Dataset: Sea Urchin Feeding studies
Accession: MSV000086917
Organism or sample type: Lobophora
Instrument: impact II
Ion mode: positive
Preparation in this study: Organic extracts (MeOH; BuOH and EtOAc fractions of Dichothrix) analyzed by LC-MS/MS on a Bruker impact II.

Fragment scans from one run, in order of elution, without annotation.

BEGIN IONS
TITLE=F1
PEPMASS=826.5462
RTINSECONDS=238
367.226 136
345.243 317
327.232 896
285.222 458
267.212 999
211.150 53
173.132 129
111.080 32
END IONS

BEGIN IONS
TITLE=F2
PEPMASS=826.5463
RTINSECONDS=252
367.224 158
345.242 333
327.232 935
285.222 477
267.211 999
173.133 98
123.117 42
END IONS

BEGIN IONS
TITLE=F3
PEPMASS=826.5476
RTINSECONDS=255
367.224 167
345.242 311
327.232 918
285.222 420
267.211 999
173.134 92
123.117 45
END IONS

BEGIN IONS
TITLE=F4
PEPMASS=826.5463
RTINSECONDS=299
367.224 158
345.243 330
327.233 950
285.221 458
267.212 999
211.149 53
173.133 109
END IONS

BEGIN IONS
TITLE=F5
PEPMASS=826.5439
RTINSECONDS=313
367.224 156
345.243 316
327.232 873
285.222 430
267.211 999
225.166 46
173.133 89
END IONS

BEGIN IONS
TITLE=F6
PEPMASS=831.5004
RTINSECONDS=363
427.246 541
367.224 999
327.232 49
267.210 111
END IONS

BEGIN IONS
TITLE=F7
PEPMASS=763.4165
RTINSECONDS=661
703.397 49
387.193 999
331.131 956
317.212 155
281.190 70
253.195 37
231.078 78
211.112 71
175.016 91
83.048 27
END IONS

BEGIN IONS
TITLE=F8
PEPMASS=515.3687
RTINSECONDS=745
515.368 318
513.301 81
261.221 106
114.127 999
95.085 41
END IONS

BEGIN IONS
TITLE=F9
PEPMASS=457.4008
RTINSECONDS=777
457.400 999
116.070 472
88.075 41
70.064 168
END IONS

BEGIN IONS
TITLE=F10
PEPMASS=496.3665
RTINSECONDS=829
496.366 999
184.074 122
144.102 239
104.106 280
86.096 68
END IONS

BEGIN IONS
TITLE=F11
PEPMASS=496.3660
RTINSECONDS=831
496.364 999
144.102 219
100.112 221
81.070 79
END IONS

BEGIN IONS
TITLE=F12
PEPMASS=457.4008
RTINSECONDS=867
457.400 999
158.081 138
116.071 480
88.075 38
70.065 165
END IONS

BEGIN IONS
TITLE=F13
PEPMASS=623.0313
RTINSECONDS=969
623.031 999
558.017 271
540.006 682
477.990 350
455.987 247
413.977 229
395.968 53
393.970 374
373.962 61
351.960 131
333.949 45
331.955 238
291.939 87
289.944 170
269.936 113
267.940 64
186.962 56
125.991 89
END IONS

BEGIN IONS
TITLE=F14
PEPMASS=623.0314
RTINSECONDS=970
623.032 999
558.019 268
540.006 703
477.989 363
475.993 287
455.989 269
413.978 229
393.971 397
373.964 62
353.955 80
351.962 178
331.953 265
311.947 79
289.944 157
274.932 85
269.938 120
248.981 59
125.992 103
END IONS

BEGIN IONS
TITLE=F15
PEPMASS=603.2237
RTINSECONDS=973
603.222 999
527.208 206
498.205 271
484.188 45
END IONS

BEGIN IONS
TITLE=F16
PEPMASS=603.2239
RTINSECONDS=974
603.223 999
543.199 22
527.208 221
498.205 317
484.190 48
471.216 26
END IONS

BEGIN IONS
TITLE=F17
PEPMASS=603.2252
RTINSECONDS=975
603.222 999
527.208 198
498.205 312
484.189 40
471.218 31
444.229 29
END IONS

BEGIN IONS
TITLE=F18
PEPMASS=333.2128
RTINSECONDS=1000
333.214 999
122.978 119
104.968 299
71.085 15
END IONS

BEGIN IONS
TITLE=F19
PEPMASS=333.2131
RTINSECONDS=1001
333.213 999
122.978 133
104.968 322
90.916 27
END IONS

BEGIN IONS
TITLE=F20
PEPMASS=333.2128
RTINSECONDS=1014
333.213 999
122.978 92
104.968 279
91.054 77
81.069 16
END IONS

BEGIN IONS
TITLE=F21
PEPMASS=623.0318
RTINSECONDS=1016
623.031 999
558.017 274
540.007 746
477.990 451
475.994 302
455.988 287
415.972 189
413.978 261
393.971 389
373.965 76
353.956 95
351.960 184
331.955 247
309.954 78
291.940 112
289.943 157
269.937 101
125.991 104
END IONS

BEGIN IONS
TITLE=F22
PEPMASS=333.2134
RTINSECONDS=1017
333.213 999
104.968 247
91.054 38
END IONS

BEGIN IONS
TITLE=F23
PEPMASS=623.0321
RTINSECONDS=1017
623.033 999
558.017 289
540.007 789
477.989 421
475.993 306
455.987 280
415.973 205
413.977 263
393.971 397
373.964 91
353.955 84
351.962 162
331.954 244
311.949 83
290.928 102
289.943 160
269.937 111
125.992 87
END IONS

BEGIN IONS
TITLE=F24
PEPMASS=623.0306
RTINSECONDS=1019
623.031 999
558.017 243
540.006 679
477.989 405
455.987 256
413.977 224
395.969 67
393.970 395
373.963 68
353.956 93
351.960 143
331.954 218
309.952 71
289.943 173
269.937 103
267.941 62
186.963 69
125.991 92
END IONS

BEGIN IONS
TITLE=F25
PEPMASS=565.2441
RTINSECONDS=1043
565.243 999
537.250 77
521.255 107
503.244 144
452.220 55
END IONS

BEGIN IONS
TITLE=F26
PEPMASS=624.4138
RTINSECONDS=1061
624.413 133
622.029 999
558.020 38
545.254 50
540.007 101
531.347 45
477.990 49
475.995 36
455.988 35
393.971 57
351.960 27
331.954 36
221.153 36
171.117 27
165.091 34
157.101 29
133.101 27
119.085 34
END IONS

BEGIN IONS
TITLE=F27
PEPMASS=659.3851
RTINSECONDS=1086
659.385 999
567.325 153
221.154 117
209.133 86
207.139 55
203.143 113
197.133 67
183.117 64
173.133 129
169.102 59
165.092 110
157.101 125
151.076 83
145.101 65
143.085 68
133.100 77
121.101 89
119.085 122
END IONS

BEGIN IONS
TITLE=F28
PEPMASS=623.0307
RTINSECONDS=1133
623.031 999
558.017 229
540.006 723
455.986 299
413.978 225
393.971 349
373.965 76
351.961 171
333.951 61
331.954 198
291.939 83
289.944 142
287.947 69
269.938 94
229.923 46
186.963 38
125.991 78
END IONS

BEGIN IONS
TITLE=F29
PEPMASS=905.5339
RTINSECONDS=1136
905.532 999
627.236 586
567.216 422
184.073 13
END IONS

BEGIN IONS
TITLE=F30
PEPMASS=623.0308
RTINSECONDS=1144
623.032 999
558.017 306
540.007 878
509.185 119
477.990 466
455.988 305
413.978 260
393.970 489
353.956 102
351.960 233
335.178 130
331.954 276
291.939 101
289.943 193
279.115 383
269.937 122
223.052 599
125.992 99
END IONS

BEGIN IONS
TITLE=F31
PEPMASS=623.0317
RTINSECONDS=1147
623.032 999
558.019 269
540.006 779
477.989 389
455.988 255
413.978 262
393.971 421
353.955 86
351.960 172
333.950 79
331.953 254
311.949 85
290.930 89
289.943 168
287.946 73
269.936 109
223.051 129
125.991 77
END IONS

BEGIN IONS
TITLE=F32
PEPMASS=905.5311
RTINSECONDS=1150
905.534 999
627.236 643
567.216 496
END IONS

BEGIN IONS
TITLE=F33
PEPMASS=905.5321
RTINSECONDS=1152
905.532 999
627.237 653
567.215 527
END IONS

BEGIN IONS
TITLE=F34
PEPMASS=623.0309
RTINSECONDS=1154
623.031 999
540.006 761
477.990 410
455.987 337
413.977 288
393.971 486
373.964 115
351.960 190
333.949 107
331.953 277
311.948 102
289.943 188
269.937 135
247.932 46
227.926 42
204.974 39
186.964 72
125.991 98
END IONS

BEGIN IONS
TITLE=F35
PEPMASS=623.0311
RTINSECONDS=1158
623.031 999
558.018 281
540.006 704
477.990 343
475.995 296
455.988 289
413.976 236
395.965 71
393.971 382
373.964 78
353.956 83
351.959 152
333.950 79
331.953 235
289.945 119
269.937 116
247.932 50
125.991 82
END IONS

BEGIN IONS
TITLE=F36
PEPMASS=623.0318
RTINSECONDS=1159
623.031 999
558.018 303
540.006 737
477.989 385
475.994 258
455.988 247
413.977 210
393.970 387
353.957 82
351.961 152
331.953 241
311.947 69
290.927 87
289.944 170
287.948 86
269.938 113
186.962 71
125.991 87
END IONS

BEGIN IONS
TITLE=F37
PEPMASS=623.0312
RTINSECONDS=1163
623.031 999
558.017 302
540.006 783
475.992 332
455.987 305
415.971 202
413.978 262
393.970 447
373.964 101
353.956 103
351.960 207
333.949 86
331.954 252
290.927 112
289.943 176
287.948 111
269.937 134
125.991 88
END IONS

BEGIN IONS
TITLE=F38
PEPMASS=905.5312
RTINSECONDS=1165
905.533 999
627.236 685
567.215 562
END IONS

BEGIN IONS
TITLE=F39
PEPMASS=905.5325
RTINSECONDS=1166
905.533 999
627.236 712
567.216 548
END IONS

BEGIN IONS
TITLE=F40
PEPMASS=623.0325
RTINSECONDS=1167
623.032 999
540.006 847
477.990 447
475.994 330
455.988 301
413.976 293
395.968 90
393.970 477
373.966 87
353.957 100
351.961 212
333.949 86
331.954 289
291.940 121
289.943 189
287.948 93
269.937 151
125.991 103
END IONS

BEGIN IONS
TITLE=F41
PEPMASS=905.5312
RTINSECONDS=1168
905.532 999
627.235 991
567.215 803
END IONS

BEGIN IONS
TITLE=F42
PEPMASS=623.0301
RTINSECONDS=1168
623.032 999
558.015 289
540.006 720
455.987 272
413.977 239
393.970 434
373.963 77
351.960 193
331.954 244
311.948 91
291.938 117
289.943 140
269.938 124
229.920 56
186.963 57
125.991 88
END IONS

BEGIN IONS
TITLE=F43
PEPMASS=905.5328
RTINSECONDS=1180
905.532 999
627.236 854
567.216 665
END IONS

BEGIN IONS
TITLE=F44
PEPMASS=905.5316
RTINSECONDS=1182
905.533 853
627.236 999
567.216 806
END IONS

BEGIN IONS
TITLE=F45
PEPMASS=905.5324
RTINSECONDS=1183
905.533 874
627.236 999
567.216 790
END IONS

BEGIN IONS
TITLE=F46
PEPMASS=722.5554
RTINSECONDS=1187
722.555 999
706.558 113
184.073 121
100.112 41
END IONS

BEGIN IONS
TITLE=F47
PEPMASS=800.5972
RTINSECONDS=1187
800.602 999
798.584 389
782.591 570
184.073 248
121.100 50
81.070 42
END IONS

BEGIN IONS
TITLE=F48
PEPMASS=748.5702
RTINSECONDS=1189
748.570 999
746.556 250
730.559 391
184.073 152
100.111 45
END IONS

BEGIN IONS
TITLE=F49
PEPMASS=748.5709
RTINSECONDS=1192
748.571 999
732.575 291
730.559 334
100.111 46
END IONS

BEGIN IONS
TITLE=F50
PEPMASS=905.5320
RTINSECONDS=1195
905.534 999
627.236 867
567.216 665
END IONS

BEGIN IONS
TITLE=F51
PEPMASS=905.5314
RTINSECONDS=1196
905.533 999
627.236 869
567.216 670
END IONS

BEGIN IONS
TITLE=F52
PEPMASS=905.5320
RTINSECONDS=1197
905.533 891
628.237 431
627.236 999
567.216 783
END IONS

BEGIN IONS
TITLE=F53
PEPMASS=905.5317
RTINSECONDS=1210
905.533 999
627.236 891
567.216 688
END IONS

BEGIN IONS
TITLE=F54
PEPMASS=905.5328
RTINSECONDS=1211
905.532 999
627.236 902
567.215 679
END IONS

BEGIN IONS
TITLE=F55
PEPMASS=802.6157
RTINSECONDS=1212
802.617 999
800.601 219
784.606 527
500.395 41
184.073 81
END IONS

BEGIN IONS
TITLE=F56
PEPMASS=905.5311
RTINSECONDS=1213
905.534 999
627.236 969
567.216 714
END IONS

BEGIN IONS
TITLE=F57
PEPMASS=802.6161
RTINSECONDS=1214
802.617 999
800.602 300
784.608 434
337.274 78
184.073 180
END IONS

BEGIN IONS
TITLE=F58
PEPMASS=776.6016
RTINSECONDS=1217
776.601 999
774.586 274
758.591 385
474.380 43
184.072 48
END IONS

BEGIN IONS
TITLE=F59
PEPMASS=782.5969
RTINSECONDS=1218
782.592 999
780.576 121
100.111 26
END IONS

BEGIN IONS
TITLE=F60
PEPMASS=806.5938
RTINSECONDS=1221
806.592 999
804.632 479
786.622 246
522.378 51
184.072 38
END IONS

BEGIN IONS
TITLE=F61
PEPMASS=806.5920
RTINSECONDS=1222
806.593 999
804.632 535
786.623 278
522.378 47
184.073 47
END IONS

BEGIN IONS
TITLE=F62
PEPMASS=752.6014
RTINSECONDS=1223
752.601 999
750.585 651
144.101 53
END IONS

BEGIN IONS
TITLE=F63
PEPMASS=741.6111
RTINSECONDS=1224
741.613 999
739.593 29
439.390 112
380.316 712
336.329 27
265.253 55
175.143 15
116.070 215
70.064 41
END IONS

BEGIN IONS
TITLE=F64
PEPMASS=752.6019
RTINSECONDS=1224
752.600 999
750.586 705
144.102 45
END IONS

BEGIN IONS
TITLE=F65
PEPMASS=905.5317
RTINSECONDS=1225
905.532 764
628.238 433
627.236 999
568.219 258
567.216 742
END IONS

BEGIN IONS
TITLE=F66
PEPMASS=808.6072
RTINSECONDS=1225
808.606 999
806.592 467
774.589 42
522.379 48
504.366 23
144.102 32
END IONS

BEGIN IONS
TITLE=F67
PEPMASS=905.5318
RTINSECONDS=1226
905.533 999
627.236 902
567.216 665
END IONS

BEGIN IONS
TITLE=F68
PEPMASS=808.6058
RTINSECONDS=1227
808.608 999
806.593 488
788.637 55
774.582 50
522.380 50
144.101 33
END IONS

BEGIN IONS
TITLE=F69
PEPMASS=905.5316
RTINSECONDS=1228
905.533 999
627.235 889
567.215 640
END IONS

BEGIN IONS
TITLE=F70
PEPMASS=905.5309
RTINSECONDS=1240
905.534 817
627.237 999
567.217 757
END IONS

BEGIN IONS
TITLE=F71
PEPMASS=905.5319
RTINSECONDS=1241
905.532 796
628.237 431
627.236 999
568.218 256
567.215 731
END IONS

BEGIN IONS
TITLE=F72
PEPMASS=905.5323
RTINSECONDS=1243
905.533 999
627.236 847
567.215 622
END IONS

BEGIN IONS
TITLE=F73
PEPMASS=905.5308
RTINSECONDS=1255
905.532 999
628.237 402
627.235 902
567.215 659
END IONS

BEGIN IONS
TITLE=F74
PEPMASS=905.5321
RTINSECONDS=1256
905.532 756
628.237 451
627.237 999
568.219 263
567.216 728
END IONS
